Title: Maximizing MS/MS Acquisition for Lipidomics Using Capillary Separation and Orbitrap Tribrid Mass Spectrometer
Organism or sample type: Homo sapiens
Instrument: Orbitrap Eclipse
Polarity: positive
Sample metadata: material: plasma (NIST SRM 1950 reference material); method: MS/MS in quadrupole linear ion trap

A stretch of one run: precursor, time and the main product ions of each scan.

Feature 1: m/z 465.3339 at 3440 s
strong (>30%): 360.805 362.022 431.892
medium (5-30%): 72.994 90.905 111.067 341.047 359.911 381.342 432.292

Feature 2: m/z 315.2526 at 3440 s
strong (>30%): 54.942 56.992 81.051 121.081 138.976 149.937 204.052 216.193 227.122
medium (5-30%): 256.954

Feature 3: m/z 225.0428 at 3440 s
strong (>30%): 54.937 83.055
medium (5-30%): 72.998

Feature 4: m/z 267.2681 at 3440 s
strong (>30%): 56.892 84.981 98.856 107.124 123.034 226.023 243.990 249.210
medium (5-30%): 83.091 231.106

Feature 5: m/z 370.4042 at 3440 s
strong (>30%): 148.998 149.998 167.088 167.940 299.999
medium (5-30%): 165.049 282.209 298.969 299.297 328.020

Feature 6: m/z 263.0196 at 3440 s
strong (>30%): 56.913 101.058 162.012 196.947 203.968 218.104 220.106 222.014 246.205
medium (5-30%): 219.048

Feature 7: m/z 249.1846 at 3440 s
strong (>30%): 57.011 58.943 79.004 81.064 101.053 162.029 165.814 194.053 206.018 231.999

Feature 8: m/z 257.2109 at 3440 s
strong (>30%): 56.916 68.973 80.984 105.010 142.128
medium (5-30%): 71.089 95.059 97.090 99.133 122.997

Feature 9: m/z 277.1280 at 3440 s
strong (>30%): 56.980 156.940 235.162 277.124
medium (5-30%): 159.101 165.000 176.905 179.175 183.096 221.020

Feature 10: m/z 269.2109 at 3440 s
strong (>30%): 99.068
medium (5-30%): 56.940 83.046
weak (<5%): 68.953

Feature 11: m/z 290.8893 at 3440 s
strong (>30%): 56.890 59.056 99.007 100.885 120.954 151.053 178.962 219.003 245.106 273.114

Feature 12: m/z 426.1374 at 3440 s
strong (>30%): 229.006 271.024
medium (5-30%): 101.005 348.982 349.374
weak (<5%): 230.802 289.122

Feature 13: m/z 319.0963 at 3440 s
strong (>30%): 98.942 120.971 224.970
medium (5-30%): 57.018 74.889 113.034 114.100 123.077 277.023 308.818

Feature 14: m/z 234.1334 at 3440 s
strong (>30%): 57.002 179.070
medium (5-30%): 109.027 123.044 217.132
weak (<5%): 85.003 95.029 101.055

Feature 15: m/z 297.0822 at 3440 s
strong (>30%): 54.903 73.012 93.105 99.004 225.981 227.054 227.954 237.823 284.002
medium (5-30%): 75.051

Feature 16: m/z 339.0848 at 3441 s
strong (>30%): 57.022 68.918 90.989 111.000 120.996 123.122 244.039 281.003 311.024 321.193

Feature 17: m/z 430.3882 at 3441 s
strong (>30%): 72.948 91.059 98.956 129.043 203.131 341.968 358.991 359.936
medium (5-30%): 205.117 360.437

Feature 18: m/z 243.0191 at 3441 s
strong (>30%): 54.928 56.963 80.992 102.063 113.060 116.971 123.145 156.921 159.040 225.105

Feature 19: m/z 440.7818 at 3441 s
strong (>30%): 99.024
medium (5-30%): 351.951 352.324

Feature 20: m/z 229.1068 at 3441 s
strong (>30%): 100.062
medium (5-30%): 54.909 69.053 88.055 107.984 114.109 115.029 150.976

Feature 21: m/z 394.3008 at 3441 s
strong (>30%): 56.952 142.017 151.053 161.044 193.132 246.083 253.096 268.817 281.108 335.799

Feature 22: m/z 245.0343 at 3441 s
strong (>30%): 57.000 116.009 161.847 162.980 175.021 218.909 224.010 229.156
medium (5-30%): 121.118 173.110

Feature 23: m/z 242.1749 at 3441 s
strong (>30%): 68.983 70.012 71.082 86.031 157.834 159.896 197.855 213.968 215.885
medium (5-30%): 175.985

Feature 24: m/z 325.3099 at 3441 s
strong (>30%): 56.960 68.996 71.020 85.022
medium (5-30%): 80.991 83.035 125.036 161.200 230.971 289.295

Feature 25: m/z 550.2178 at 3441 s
strong (>30%): 149.009 149.841 221.016 222.047 222.996 239.152 240.130 241.056 241.903 372.032

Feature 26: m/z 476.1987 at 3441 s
strong (>30%): 224.141 225.146 225.993 226.930 228.077 241.008 297.122 298.086 300.936 372.048

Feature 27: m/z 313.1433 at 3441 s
strong (>30%): 54.971 57.011 81.080 91.022 92.087 121.133 138.966 149.007 203.035 225.996

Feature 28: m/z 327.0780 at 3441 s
strong (>30%): 221.037 225.101 239.077
medium (5-30%): 91.096 98.994 153.985 227.177

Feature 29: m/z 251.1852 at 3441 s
strong (>30%): 56.948 58.900 59.957 100.965 149.906 196.176 197.800 208.026 234.120 235.158

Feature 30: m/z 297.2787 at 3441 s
strong (>30%): 225.028 226.954
medium (5-30%): 54.896 56.970 73.056 80.994 90.965 226.012 228.933 283.040

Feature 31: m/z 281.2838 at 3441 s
strong (>30%): 72.979 150.005 265.060 266.957
medium (5-30%): 57.049 91.042 95.113 109.061 123.082 151.080

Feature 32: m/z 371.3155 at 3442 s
strong (>30%): 72.977 91.028 129.035 284.879 286.948 357.014
medium (5-30%): 93.091 110.965 130.089 270.941

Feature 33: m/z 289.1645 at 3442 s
strong (>30%): 98.962
medium (5-30%): 54.975 56.971 121.118 162.882 164.026 220.031 228.803 229.116 271.130

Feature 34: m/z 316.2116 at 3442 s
strong (>30%): 54.920 56.999 71.058 91.094 102.087 139.010 139.919 204.253 216.164 259.864

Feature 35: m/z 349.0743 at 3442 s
strong (>30%): 146.963
medium (5-30%): 56.893 149.072 157.032 228.840 229.172 271.160 331.105
weak (<5%): 163.851

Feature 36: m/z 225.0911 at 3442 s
strong (>30%): 54.978 83.083
medium (5-30%): 73.004
weak (<5%): 84.971

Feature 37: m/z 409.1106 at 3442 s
strong (>30%): 228.970 272.040
medium (5-30%): 120.000 192.977 229.960 244.103 270.832 271.146 324.884 392.081

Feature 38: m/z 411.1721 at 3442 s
strong (>30%): 231.079 273.046 327.111 369.159 411.168
medium (5-30%): 225.133 262.846 272.094 317.072 350.977

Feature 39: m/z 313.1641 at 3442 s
strong (>30%): 81.117 91.029 92.039 148.982 150.018 225.018
medium (5-30%): 98.992 225.979
weak (<5%): 56.975

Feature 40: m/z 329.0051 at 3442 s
strong (>30%): 91.064 98.980 148.917 223.096
medium (5-30%): 70.987 227.005 239.058 240.970 269.883 288.906

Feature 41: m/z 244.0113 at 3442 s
strong (>30%): 55.015 83.051 111.953 159.965 216.029
medium (5-30%): 73.059 129.859 132.016 157.956 214.025

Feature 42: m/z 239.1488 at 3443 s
strong (>30%): 58.928 237.181
medium (5-30%): 56.998 81.029 93.067 95.078 107.087 110.962 137.052 161.166

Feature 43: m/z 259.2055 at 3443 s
strong (>30%): 95.098 99.011 100.962 110.975 128.960 159.062 175.087 203.130 214.963 217.136

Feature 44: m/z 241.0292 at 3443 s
strong (>30%): 54.975 56.977 68.986 70.975 84.968 97.096 105.020 109.031 157.015 223.140

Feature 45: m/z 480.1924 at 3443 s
strong (>30%): 151.092 221.085 225.051 239.092 242.081 299.093 301.019 302.941 371.199 373.174

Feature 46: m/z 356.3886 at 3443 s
strong (>30%): 56.946 72.947 91.022 249.117 286.010
medium (5-30%): 71.060 73.986 92.027 270.291 285.115

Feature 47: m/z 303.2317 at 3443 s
strong (>30%): 56.980 83.062 99.042 99.993 163.089 257.017 285.113
medium (5-30%): 108.988 135.024 177.068

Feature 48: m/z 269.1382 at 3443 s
strong (>30%): 58.968 72.969 81.071 85.010 86.014 122.960 125.032 186.189 210.892 250.104

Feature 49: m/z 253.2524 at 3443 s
strong (>30%): 56.955 81.011 95.087 97.098 99.037 123.029 140.990 197.161
medium (5-30%): 109.073 179.063

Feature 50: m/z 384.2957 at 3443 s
strong (>30%): 56.988 58.972 71.072 85.023 111.035 117.118 175.008 356.284
medium (5-30%): 97.080 257.129

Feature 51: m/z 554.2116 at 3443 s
strong (>30%): 221.011 223.051 226.891 240.969 242.053 297.110 298.944 301.109 355.115 373.047

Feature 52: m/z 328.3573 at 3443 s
strong (>30%): 221.106 239.091
medium (5-30%): 73.069 91.044 224.826 225.129
weak (<5%): 56.934

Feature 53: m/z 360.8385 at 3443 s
strong (>30%): 91.032 129.049 163.135 225.064 343.952
medium (5-30%): 83.982 164.170 172.898 185.216 201.191

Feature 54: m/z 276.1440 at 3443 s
strong (>30%): 99.112
medium (5-30%): 86.986 94.988 134.872 148.050 148.953 203.990 217.075 219.889 247.899

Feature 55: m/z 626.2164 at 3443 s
strong (>30%): 167.031 220.987 225.062 226.923 239.071 240.126 241.064 295.141 297.193 299.046

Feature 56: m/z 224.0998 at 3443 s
strong (>30%): 149.936 224.097
medium (5-30%): 73.059 74.021 91.956 118.020 139.974 148.983 155.875 209.982

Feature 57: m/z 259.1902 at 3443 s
strong (>30%): 113.056
medium (5-30%): 54.893 56.943 99.096 110.994 133.041 140.945 160.059 217.809 236.025

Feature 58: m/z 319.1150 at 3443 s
strong (>30%): 99.009 121.057 224.989
medium (5-30%): 80.993 136.000 149.040 173.041 209.069 243.159 273.043

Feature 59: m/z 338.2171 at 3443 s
strong (>30%): 101.138
medium (5-30%): 58.929 70.881 96.996 111.138 122.842 171.026 190.148 201.978 256.193

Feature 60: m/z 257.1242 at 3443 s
strong (>30%): 54.893 57.063 68.989 70.981 85.027 97.125 103.097 109.031 183.044 201.053

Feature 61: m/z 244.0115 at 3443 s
strong (>30%): 69.050 113.934 115.129 161.966 217.968
medium (5-30%): 131.968 133.980 159.998 162.984 163.876

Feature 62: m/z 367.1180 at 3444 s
strong (>30%): 225.952 244.042
medium (5-30%): 57.051 58.920 69.096 71.025 85.030 97.068 194.932 197.200

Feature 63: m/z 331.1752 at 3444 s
strong (>30%): 98.987
medium (5-30%): 56.956 85.105 90.928 92.052 215.099 223.786 228.953 271.006 313.208

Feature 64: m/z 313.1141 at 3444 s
strong (>30%): 54.979 91.067 91.994 148.967 225.102
medium (5-30%): 81.072 150.000
weak (<5%): 56.955 99.107 226.124

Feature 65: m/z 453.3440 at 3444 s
strong (>30%): 120.969 210.204 335.865 435.409
medium (5-30%): 163.970 226.001 242.085 255.081 381.089 392.810

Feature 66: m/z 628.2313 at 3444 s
strong (>30%): 169.034 223.018 225.110 227.054 238.948 240.047 241.129 297.239 298.970 301.037

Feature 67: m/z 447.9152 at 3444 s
strong (>30%): 99.004 208.917 362.044
medium (5-30%): 72.999 91.051 149.005 210.988 320.794 321.183 360.801

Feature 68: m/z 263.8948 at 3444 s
strong (>30%): 56.980 58.968 69.034 163.022 177.060 219.008 223.082 247.073
medium (5-30%): 97.050 205.160

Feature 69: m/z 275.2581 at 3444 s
strong (>30%): 56.952 81.035 105.003 107.046 108.972 135.039 149.053 196.909 201.093 257.220

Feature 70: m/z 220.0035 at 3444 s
strong (>30%): 95.056 96.009 141.003 141.969
medium (5-30%): 106.027 118.977 136.049 162.090 163.938 177.821

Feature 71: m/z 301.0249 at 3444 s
strong (>30%): 215.926 241.939 283.020
medium (5-30%): 54.924 98.998 113.082 126.027 211.065 259.713 260.080

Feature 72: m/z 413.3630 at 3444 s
strong (>30%): 71.027 85.051 111.101 129.045 205.078 301.233
medium (5-30%): 100.866 216.789 283.165 327.912

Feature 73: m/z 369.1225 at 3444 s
strong (>30%): 72.963 91.040 110.971 129.053 285.065 286.044 302.041 356.093
medium (5-30%): 101.036 130.000

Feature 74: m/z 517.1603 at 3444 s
strong (>30%): 221.115 225.081 238.964
medium (5-30%): 73.015 185.091 226.986 299.035 354.963 359.088 480.127

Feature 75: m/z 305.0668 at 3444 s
strong (>30%): 164.104
medium (5-30%): 57.038 111.112 112.105 144.863 163.087 219.050 244.851 259.070 287.299

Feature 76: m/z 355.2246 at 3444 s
strong (>30%): 73.043 91.089 284.952
medium (5-30%): 268.874

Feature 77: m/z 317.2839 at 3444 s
strong (>30%): 56.975 69.008 81.011 203.931 227.104 228.868 257.192 257.900 271.092 299.367

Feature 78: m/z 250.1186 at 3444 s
strong (>30%): 56.941 59.004 206.032 221.989 231.861
medium (5-30%): 54.899 88.041 113.931 117.930 232.164

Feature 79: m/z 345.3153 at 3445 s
strong (>30%): 221.970
medium (5-30%): 98.957 177.108 204.013 214.980 244.908 246.029 254.970 317.118 327.156

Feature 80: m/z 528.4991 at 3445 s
strong (>30%): 85.996 103.001 311.869 338.111 343.041 364.757 386.888 440.004 464.176 468.351

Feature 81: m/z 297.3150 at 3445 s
strong (>30%): 225.075 227.016
medium (5-30%): 54.908 57.042 72.991 81.104 90.971 226.029 229.014 282.957

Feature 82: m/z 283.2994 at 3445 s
strong (>30%): 88.100 142.020
medium (5-30%): 54.964

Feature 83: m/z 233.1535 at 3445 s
strong (>30%): 56.938 84.936 121.118 145.007 160.972 162.991 187.020 191.006 214.989 219.029

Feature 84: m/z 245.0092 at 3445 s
strong (>30%): 58.913 69.051 115.044 135.075 147.159 162.917 173.069 218.808 223.973 229.209

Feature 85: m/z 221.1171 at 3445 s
strong (>30%): 72.993 73.949 90.948 92.036
medium (5-30%): 87.045 140.017 204.114 208.067
weak (<5%): 75.000 162.018

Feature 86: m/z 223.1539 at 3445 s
strong (>30%): 149.016
medium (5-30%): 72.993 74.995 90.999 93.074 177.012 209.003

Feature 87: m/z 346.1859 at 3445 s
strong (>30%): 87.013 99.021
medium (5-30%): 74.038 102.092 109.142 149.044 152.933 175.081 216.181 223.064

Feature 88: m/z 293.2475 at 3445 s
strong (>30%): 101.092
medium (5-30%): 56.990 58.918 102.099 123.058 149.021 193.043 202.099 237.110
weak (<5%): 207.966

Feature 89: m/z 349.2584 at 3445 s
strong (>30%): 147.052 228.938
medium (5-30%): 56.975 113.919 120.967 148.971 166.986 211.043 220.021 331.060

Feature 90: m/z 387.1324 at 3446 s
strong (>30%): 149.009 161.946 224.979 227.118 241.004 245.963
medium (5-30%): 90.974 167.001 223.080 225.964

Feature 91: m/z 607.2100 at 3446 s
strong (>30%): 149.032 167.018 225.062 226.025 227.204 239.143 239.862 298.892 360.136 415.965

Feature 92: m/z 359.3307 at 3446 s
strong (>30%): 99.041 99.989
medium (5-30%): 270.161
weak (<5%): 226.149

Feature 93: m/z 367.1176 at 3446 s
strong (>30%): 101.035
medium (5-30%): 58.949 84.942 179.106 206.034 226.940 244.080 244.973
weak (<5%): 226.148 307.985

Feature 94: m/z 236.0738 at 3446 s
strong (>30%): 56.997 94.981 140.980 180.142 218.991
medium (5-30%): 55.938 57.941 104.019 133.116 179.140

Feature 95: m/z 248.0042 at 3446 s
strong (>30%): 163.888 220.030 248.002
medium (5-30%): 54.891 106.899 109.061 135.956 174.065 188.211 224.888

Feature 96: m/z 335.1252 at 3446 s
strong (>30%): 56.913 58.966 89.066 121.004 148.892 151.104 225.270 250.977 267.993 302.920

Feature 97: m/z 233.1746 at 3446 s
strong (>30%): 58.928 68.916 84.952 95.022 144.958 158.865 160.863 162.962 215.024 217.088

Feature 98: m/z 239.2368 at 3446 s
strong (>30%): 91.003 105.006 221.044
medium (5-30%): 56.978 81.106 89.075 95.062 123.060 148.988 162.951

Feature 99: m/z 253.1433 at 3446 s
strong (>30%): 56.977 97.084 98.985 123.108 141.015 197.195 229.032
medium (5-30%): 69.007 81.085 179.049

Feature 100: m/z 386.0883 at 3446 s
strong (>30%): 101.003 111.032 129.025 147.030 355.174
medium (5-30%): 71.074 73.008 226.021 227.067 228.029

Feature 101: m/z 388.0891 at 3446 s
strong (>30%): 90.920 98.935 142.027 248.762 355.114 357.122 372.030 373.103
medium (5-30%): 168.808 301.088

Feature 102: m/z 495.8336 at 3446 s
strong (>30%): 165.028 203.189 280.008 286.862 334.964 383.289 387.120 416.910 425.902 468.514

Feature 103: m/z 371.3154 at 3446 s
strong (>30%): 73.041 91.088 284.971 285.987 286.909 354.959
medium (5-30%): 75.035 129.036 300.836 356.978

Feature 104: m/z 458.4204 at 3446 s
strong (>30%): 87.995 127.129 203.049
medium (5-30%): 86.095 90.956 142.019 180.990 204.979 221.273 398.326

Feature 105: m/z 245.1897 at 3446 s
strong (>30%): 144.977 161.006 162.984 216.991
medium (5-30%): 86.036 114.037 178.942 214.892 219.021 222.011

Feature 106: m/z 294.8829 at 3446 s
strong (>30%): 225.045
medium (5-30%): 73.072 91.071 227.028

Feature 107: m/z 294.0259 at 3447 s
strong (>30%): 87.063 100.934 102.116 157.126 161.084 170.899 203.214 221.066 276.221
medium (5-30%): 57.018

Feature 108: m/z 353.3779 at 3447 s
strong (>30%): 57.059 68.996 71.086 97.098 98.904 100.043 229.917
medium (5-30%): 71.900 85.048 108.988

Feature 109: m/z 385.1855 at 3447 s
strong (>30%): 218.966 222.090 225.042 226.076 239.022 239.993 245.051
medium (5-30%): 221.073 296.008 300.158

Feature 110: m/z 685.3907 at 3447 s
strong (>30%): 239.028 355.155 356.012 358.723 359.127 359.777 360.178 429.023 430.023
medium (5-30%): 72.982

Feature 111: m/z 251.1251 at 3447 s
strong (>30%): 58.976 148.995
medium (5-30%): 56.992 95.043 99.021 120.019 152.954 233.055
weak (<5%): 117.101

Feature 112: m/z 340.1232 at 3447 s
strong (>30%): 56.954 59.062 100.108 163.806 213.263 238.107 244.775
medium (5-30%): 164.807 227.104 323.280

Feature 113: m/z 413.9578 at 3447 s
strong (>30%): 133.065 140.157 244.135 244.824 249.129 251.078 254.153 276.758 340.392 385.721

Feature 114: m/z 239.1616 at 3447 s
strong (>30%): 72.999 91.009 221.029
medium (5-30%): 56.969 89.116 95.074 105.031 123.009 133.062 163.016

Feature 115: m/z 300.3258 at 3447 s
strong (>30%): 56.967 70.932 83.067 86.071 97.047 155.929 281.907 284.060
medium (5-30%): 81.092 98.991

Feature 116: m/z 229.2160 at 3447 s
strong (>30%): 100.055
medium (5-30%): 55.024 69.063 88.099 97.022 108.060 114.066 115.068 150.994
weak (<5%): 83.107

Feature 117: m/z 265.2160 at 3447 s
strong (>30%): 59.020 69.098 97.034 135.049 149.002 163.011 209.151 218.962 223.217 247.124

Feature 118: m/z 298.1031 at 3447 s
strong (>30%): 99.101 226.080 226.990 227.986
medium (5-30%): 56.943 73.975 91.056 91.988 229.908 283.834
